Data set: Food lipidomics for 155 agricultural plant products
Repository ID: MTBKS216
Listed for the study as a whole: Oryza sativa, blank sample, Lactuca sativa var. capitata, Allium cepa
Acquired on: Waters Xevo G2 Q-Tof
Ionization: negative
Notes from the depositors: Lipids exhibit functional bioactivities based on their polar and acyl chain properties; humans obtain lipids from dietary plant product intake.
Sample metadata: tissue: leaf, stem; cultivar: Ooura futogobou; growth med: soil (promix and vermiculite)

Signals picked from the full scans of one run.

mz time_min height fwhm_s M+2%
546.4981 7.42 2.4e2 6 -
562.5322 7.43 3.0e2 2 -
219.8474 7.43 2.1e2 4 -
756.4468 7.43 1.6e2 2 -
937.5273 7.43 4.8e2 2 -
320.7180 7.43 3.8e2 4 -
1445.9584 7.44 4.2e2 3 -
673.4811 7.44 2.9e2 2 -
937.5491 7.44 4.4e2 1 -
322.7187 7.44 1.7e2 2 -
696.4773 7.45 4.6e2 2 -
791.4260 7.45 3.8e2 2 -
1446.9359 7.45 3.2e2 3 -
758.4638 7.45 3.1e2 2 -
136.0494 7.45 2.8e2 3 -
826.5693 7.45 2.2e2 3 -
221.8482 7.45 1.6e2 2 -
1065.8104 7.46 2.9e2 1 -
142.8793 7.46 2.6e2 2 -
793.4366 7.46 2.4e2 6 -
127.0514 7.46 1.7e2 2 -
110.0339 7.46 1.6e2 2 -
694.4583 7.47 3.8e2 3 -
769.4359 7.47 2.9e2 1 -
723.4859 7.47 2.8e2 2 -
158.9781 7.47 4.3e2 1 -
870.6389 7.47 3.3e2 3 -
162.8376 7.47 1.5e2 2 -
106.0421 7.47 1.9e2 3 -
545.5008 7.48 4.4e2 6 -
938.5287 7.48 3.0e2 1 -
134.0386 7.48 1.4e2 3 -
142.8837 7.49 2.9e2 5 -
123.0610 7.49 2.6e2 2 -
951.5238 7.50 2.2e2 2 -
937.5417 7.50 4.2e2 3 -
139.0072 7.50 1.9e2 2 -
1447.9696 7.51 5.6e2 2 -
1449.9891 7.51 5.6e2 1 -
195.8121 7.51 3.6e2 4 -
144.8832 7.51 3.1e2 5 -
1446.9450 7.51 3.0e2 2 -
199.8049 7.52 2.8e2 3 -
698.4899 7.52 1.8e2 3 -
124.0519 7.52 1.7e2 3 -
1449.9586 7.53 2.8e2 2 -
699.4974 7.54 1.7e2 4 -
100.9336 7.54 4.7e2 3 -
791.4194 7.54 1.8e2 2 -
944.7641 7.54 4.2e2 5 -
933.7332 7.54 2.9e2 5 -
144.8799 7.55 3.6e2 6 -
106.0390 7.55 2.9e2 2 -
139.0087 7.55 2.4e2 3 -
945.7760 7.56 2.4e2 2 -
197.8106 7.56 4.2e2 4 -
1446.9457 7.56 3.7e2 1 -
1090.8700 7.56 3.0e2 3 -
723.4897 7.57 2.7e2 3 -
1449.9561 7.57 6.4e2 1 -
216.9109 7.57 1.8e2 3 -
158.9757 7.58 3.9e2 4 -
561.5207 7.58 2.3e2 4 -
1444.9136 7.58 1.9e2 2 -
123.0572 7.58 2.4e2 2 -
1452.9952 7.58 1.9e2 3 -
1447.9732 7.59 5.9e2 7 63
672.4765 7.59 5.7e2 2 -
691.4428 7.59 3.2e2 4 -
545.4970 7.59 4.8e2 4 -
1089.8653 7.59 3.8e2 3 -
951.5155 7.59 2.6e2 3 -
722.4776 7.59 2.0e2 1 -
723.9857 7.59 1.5e2 6 -
219.8470 7.60 2.4e2 2 -
1447.9533 7.60 6.2e2 5 -
1445.9456 7.60 4.6e2 3 -
691.4301 7.60 3.0e2 2 -
324.7143 7.60 1.9e2 2 -
870.6179 7.61 3.8e2 2 -
769.4462 7.61 2.0e2 3 -
793.4442 7.62 1.8e2 3 -
199.8049 7.62 3.2e2 2 -
694.4688 7.62 3.2e2 2 -
937.5256 7.62 3.1e2 3 -
673.4913 7.63 2.6e2 3 -
758.4818 7.63 2.1e2 3 -
791.4092 7.63 1.9e2 5 -
951.4932 7.63 1.7e2 2 -
100.9350 7.63 4.1e2 4 -
142.8805 7.63 2.2e2 3 -
729.4276 7.63 1.9e2 1 -
755.4197 7.63 1.7e2 1 -
226.9046 7.64 2.0e2 3 -
136.0516 7.64 1.9e2 6 -
722.9745 7.64 1.9e2 4 -
148.0508 7.64 1.6e2 4 -
937.5371 7.65 4.7e2 3 -
197.8106 7.65 4.4e2 3 -
1451.9833 7.65 3.0e2 2 -
106.0418 7.65 3.0e2 2 -
757.4502 7.65 2.8e2 2 -
756.4464 7.65 1.9e2 4 -
134.0356 7.65 1.8e2 5 -
697.4904 7.66 3.9e2 2 -
320.7197 7.66 2.7e2 2 -
694.4499 7.66 6.4e2 2 -
1449.9767 7.66 3.6e2 4 -
670.4658 7.66 2.6e2 5 -
673.4743 7.66 2.5e2 3 -
561.5409 7.66 1.8e2 2 -
187.9433 7.67 2.0e2 3 -
824.5427 7.67 2.7e2 2 -
691.4408 7.67 2.4e2 3 -
100.9337 7.68 5.7e2 1 -
322.7187 7.68 3.2e2 3 -
696.4688 7.68 6.0e2 3 -
746.6174 7.68 2.6e2 2 -
124.0476 7.68 2.2e2 3 -
199.8094 7.69 2.3e2 2 -
747.6092 7.69 1.5e2 4 -
545.4889 7.70 3.8e2 2 -
673.4852 7.70 2.4e2 2 -
952.5084 7.70 2.2e2 1 -
485.2778 7.70 1.9e2 2 -
815.4258 7.70 1.8e2 2 -
545.4963 7.70 5.2e2 4 -
1450.9770 7.70 1.8e2 1 -
769.4328 7.71 2.9e2 4 -
127.0508 7.71 1.9e2 3 -
197.8082 7.72 3.4e2 4 -
322.7143 7.72 3.0e2 2 -
219.8457 7.72 1.7e2 4 -
938.5427 7.73 2.7e2 7 -
158.9782 7.73 2.6e2 2 -
957.7831 7.73 2.2e2 2 -
758.4894 7.73 2.0e2 3 -
187.9402 7.73 1.5e2 3 -
587.5856 7.74 3.6e2 2 -
938.5315 7.74 2.4e2 1 -
1445.9608 7.74 1.5e2 2 -
833.5101 7.75 1.5e2 2 -
100.9367 7.75 3.5e2 1 -
199.8069 7.75 3.2e2 3 -
138.0297 7.75 1.7e2 3 -
150.0679 7.76 1.7e2 2 -
952.5233 7.76 1.7e2 3 -
158.9750 7.76 3.8e2 2 -
562.5706 7.76 2.1e2 2 -
100.9323 7.77 4.3e2 5 -
113.0002 7.77 5.2e2 1 -
195.8104 7.77 4.7e2 4 -
1448.9835 7.77 1.7e2 2 -
730.4142 7.78 2.2e2 2 -
697.4815 7.78 4.4e2 3 -
144.8799 7.78 3.1e2 2 -
939.5313 7.78 2.7e2 1 -
123.0549 7.78 1.9e2 5 -
322.7157 7.79 2.3e2 1 -
159.9753 7.79 1.9e2 3 -
134.0341 7.79 1.8e2 2 -
669.4475 7.79 3.4e2 3 -
127.0517 7.80 2.5e2 3 -
1423.9592 7.81 1.8e2 3 -
158.9793 7.81 4.5e2 4 -
144.8823 7.81 4.2e2 5 -
673.4815 7.81 2.8e2 1 -
791.4167 7.81 1.9e2 5 -
696.4794 7.81 5.5e2 2 -
158.9748 7.82 3.2e2 3 -
1447.9863 7.82 2.7e2 3 -
546.5003 7.82 2.0e2 2 -
162.8408 7.82 2.0e2 5 -
324.7101 7.82 1.8e2 2 -
824.5409 7.82 1.6e2 2 -
937.5396 7.83 3.0e2 3 -
870.6210 7.83 1.6e2 2 -
545.4959 7.84 3.0e2 3 -
938.5652 7.84 2.2e2 4 -
694.4547 7.86 3.6e2 5 -
939.5384 7.86 1.8e2 5 -
1445.9352 7.87 4.0e2 2 -
134.0350 7.87 1.7e2 2 -
109.0390 7.88 6.0e2 3 -
320.7205 7.88 3.0e2 4 -
106.0431 7.88 3.0e2 3 -
1004.8621 7.88 2.6e2 2 -
546.5170 7.88 1.8e2 2 -
753.4232 7.88 1.7e2 4 -
696.4714 7.88 4.8e2 4 -
694.4453 7.89 2.7e2 3 -
674.4847 7.90 4.2e2 2 -
430.6267 7.90 2.1e2 1 -
870.6172 7.90 1.7e2 3 -
322.7189 7.90 2.2e2 3 -
1445.9451 7.90 1.9e2 5 -
1003.8456 7.90 4.3e2 2 -
197.8061 7.91 3.4e2 2 -
802.5619 7.91 2.6e2 2 -
136.0518 7.91 2.2e2 3 -
696.4603 7.92 5.3e2 3 -
1448.9384 7.92 3.9e2 2 -
545.4979 7.92 3.4e2 1 -
293.1758 7.92 1.8e2 4 -
751.6320 7.92 1.8e2 3 -
1004.8439 7.92 1.9e2 3 -
1019.8578 7.92 1.8e2 3 -
148.0533 7.92 1.8e2 3 -
937.5225 7.92 3.6e2 2 -
691.4432 7.92 1.6e2 2 -
158.9819 7.92 1.6e2 2 -
1449.9678 7.93 1.9e2 3 -
1004.8609 7.93 1.6e2 2 -
144.8850 7.94 3.2e2 2 -
1118.8897 7.94 2.2e2 2 -
137.0108 7.94 3.0e2 1 -
219.8445 7.94 2.2e2 2 -
158.9762 7.95 2.9e2 4 -
952.5218 7.95 2.3e2 4 -
130.0440 7.95 1.5e2 2 -
106.0401 7.95 3.7e2 2 -
1448.9784 7.95 3.2e2 2 -
1003.8604 7.95 1.9e2 2 -
670.4584 7.95 1.7e2 4 -
756.4559 7.95 3.0e2 2 -
100.9344 7.96 4.2e2 5 -
972.7906 7.96 4.1e2 4 -
195.8132 7.96 2.3e2 3 -
694.4529 7.96 3.6e2 3 -
937.5408 7.96 2.7e2 2 -
1447.9555 7.96 1.9e2 4 -
1445.9670 7.97 2.0e2 2 -
961.7605 7.97 1.6e2 3 -
148.0500 7.97 1.7e2 3 -
134.0356 7.97 1.6e2 3 -
672.4687 7.99 6.1e2 4 -
951.5037 7.99 2.5e2 4 -
763.4557 7.99 2.1e2 2 -
1448.9929 7.99 1.5e2 2 -
834.5328 7.99 2.4e2 3 -
697.4865 7.99 3.3e2 4 -
674.4870 7.99 2.3e2 2 -
136.0480 7.99 2.2e2 5 -
127.0521 7.99 1.7e2 2 -
673.4690 8.00 2.6e2 2 -
734.4513 8.00 2.4e2 3 -
146.8804 8.00 1.7e2 1 -
694.4622 8.00 4.0e2 2 -
937.5246 8.01 3.4e2 1 -
142.8824 8.01 2.6e2 1 -
697.4769 8.01 3.4e2 2 -
322.7176 8.01 2.3e2 2 -
106.0410 8.02 2.8e2 3 -
187.9432 8.02 2.2e2 1 -
122.0342 8.02 2.0e2 2 -
756.4396 8.03 2.5e2 2 -
545.5003 8.04 2.9e2 4 -
793.4252 8.04 1.5e2 1 -
938.5396 8.04 2.3e2 2 -
139.0059 8.04 2.3e2 1 -
134.0345 8.04 2.1e2 2 -
158.9761 8.05 4.9e2 5 -
691.4437 8.05 3.0e2 2 -
758.4597 8.05 1.7e2 3 -
739.4288 8.05 1.6e2 1 -
672.4684 8.05 5.9e2 11 -
100.9345 8.05 4.8e2 4 -
142.8836 8.05 2.9e2 2 -
324.7145 8.05 1.8e2 1 -
755.4178 8.05 1.6e2 3 -
195.8156 8.06 2.3e2 3 -
670.4428 8.06 2.1e2 2 -
937.5403 8.06 3.6e2 2 -
127.0523 8.06 2.2e2 2 -
698.4832 8.06 2.1e2 2 -
195.8104 8.07 2.9e2 4 -
182.8374 8.07 2.0e2 7 -
791.4187 8.07 2.0e2 3 -
694.4582 8.07 3.7e2 3 -
157.9320 8.07 2.2e2 2 -
793.4217 8.07 1.9e2 3 -
870.6230 8.08 1.7e2 3 -
144.8823 8.08 3.5e2 4 -
106.0416 8.08 3.3e2 2 -
320.7184 8.08 2.0e2 2 -
748.6147 8.08 1.6e2 3 -
187.9431 8.09 1.8e2 3 -
150.0684 8.09 1.5e2 5 -
130.0418 8.09 1.6e2 2 -
124.0510 8.09 3.7e2 3 -
749.6304 8.09 2.0e2 2 -
697.4916 8.10 2.9e2 3 -
670.4728 8.10 1.5e2 2 -
951.5289 8.10 2.1e2 2 -
237.8860 8.10 2.1e2 2 -
110.0392 8.10 1.7e2 1 -
937.5297 8.11 5.8e2 2 -
694.4455 8.11 3.9e2 4 -
139.0090 8.11 1.9e2 2 -
756.4442 8.11 2.0e2 3 -
691.4119 8.11 1.6e2 3 -
696.4646 8.12 6.3e2 3 -
219.8482 8.12 1.7e2 3 -
320.7200 8.13 2.4e2 3 -
101.9334 8.13 1.6e2 2 -
182.8379 8.14 2.3e2 1 -
691.4274 8.14 2.4e2 2 -
485.2743 8.14 2.1e2 2 -
937.5237 8.14 2.3e2 2 -
123.0555 8.14 1.8e2 5 -
144.8842 8.15 3.1e2 2 -
697.4813 8.15 3.0e2 2 -
792.4311 8.15 2.7e2 2 -
938.5185 8.15 2.4e2 3 -
770.4426 8.15 1.5e2 2 -
1004.8561 8.15 3.5e2 2 -
148.0504 8.15 2.4e2 2 -
1004.8399 8.16 3.7e2 4 -
870.6164 8.16 2.1e2 4 -
195.8087 8.16 1.9e2 2 -
199.8004 8.16 3.2e2 3 -
952.5041 8.16 2.1e2 3 -
197.8049 8.16 3.4e2 2 -
697.4706 8.17 3.4e2 5 -
158.9782 8.17 3.4e2 4 -
100.9315 8.17 4.4e2 3 -
793.4368 8.17 2.9e2 3 -
110.0445 8.17 1.6e2 1 -
756.4292 8.18 1.5e2 2 -
694.4579 8.18 4.2e2 3 -
322.7137 8.18 3.2e2 3 -
197.8092 8.19 4.8e2 2 -
125.0353 8.20 2.2e2 2 -
199.8088 8.20 1.5e2 1 -
195.8113 8.21 2.4e2 3 -
672.4646 8.22 3.6e2 2 -
937.5241 8.23 5.6e2 1 -
734.4603 8.23 1.6e2 2 -
158.9765 8.24 4.0e2 4 -
123.0580 8.24 4.0e2 2 -
589.5909 8.24 2.9e2 1 -
730.4249 8.24 1.8e2 1 -
187.9455 8.25 2.4e2 2 -
106.0412 8.25 2.3e2 3 -
100.9337 8.25 5.9e2 2 -
322.7145 8.25 5.8e2 1 -
137.0253 8.25 3.6e2 1 -
694.4382 8.25 3.0e2 4 -
672.4715 8.26 5.7e2 2 -
697.4677 8.26 4.0e2 3 -
120.0563 8.26 1.6e2 3 -
144.8813 8.26 4.4e2 2 -
669.4449 8.27 4.8e2 2 -
148.0529 8.27 2.0e2 2 -
134.0324 8.27 1.6e2 2 -
729.4193 8.27 2.5e2 1 -
758.4583 8.28 3.6e2 2 -
174.9575 8.28 1.6e2 2 -
187.9401 8.28 1.7e2 3 -
110.0473 8.29 2.2e2 2 -
1032.8809 8.29 1.7e2 6 -
127.0525 8.29 1.7e2 2 -
952.5206 8.29 1.6e2 4 -
756.4485 8.30 3.1e2 2 -
320.7235 8.30 1.7e2 2 -
938.5345 8.30 3.8e2 2 -
150.0676 8.31 1.5e2 8 -
697.4843 8.31 2.8e2 2 -
158.9744 8.31 3.6e2 2 -
139.0047 8.31 2.4e2 2 -
672.4692 8.32 6.1e2 4 -
694.4504 8.32 3.5e2 5 -
670.4672 8.32 1.6e2 3 -
142.8819 8.33 3.3e2 2 -
939.5262 8.33 2.0e2 2 -
137.0364 8.33 1.7e2 2 -
545.4859 8.34 2.0e2 6 -
136.0548 8.34 2.0e2 2 -
697.4774 8.34 6.0e2 3 -
322.7082 8.35 3.9e2 3 -
698.4908 8.35 3.1e2 2 -
699.4990 8.35 3.0e2 2 -
691.4339 8.35 2.7e2 3 -
219.8462 8.35 2.7e2 4 -
758.4583 8.35 2.1e2 2 -
697.4574 8.35 2.1e2 3 -
158.9789 8.36 4.7e2 3 -
670.4373 8.36 1.8e2 1 -
669.4528 8.37 4.6e2 7 -
144.8781 8.37 4.0e2 2 -
123.0563 8.37 2.8e2 2 -
938.5286 8.38 3.2e2 2 -
756.4418 8.38 1.8e2 3 -
195.8119 8.38 3.1e2 5 -
769.4431 8.38 2.5e2 1 -
758.4722 8.39 1.8e2 1 -
110.0420 8.39 1.6e2 3 -
320.7141 8.39 1.9e2 1 -
219.8460 8.40 3.4e2 1 -
124.0488 8.40 3.0e2 3 -
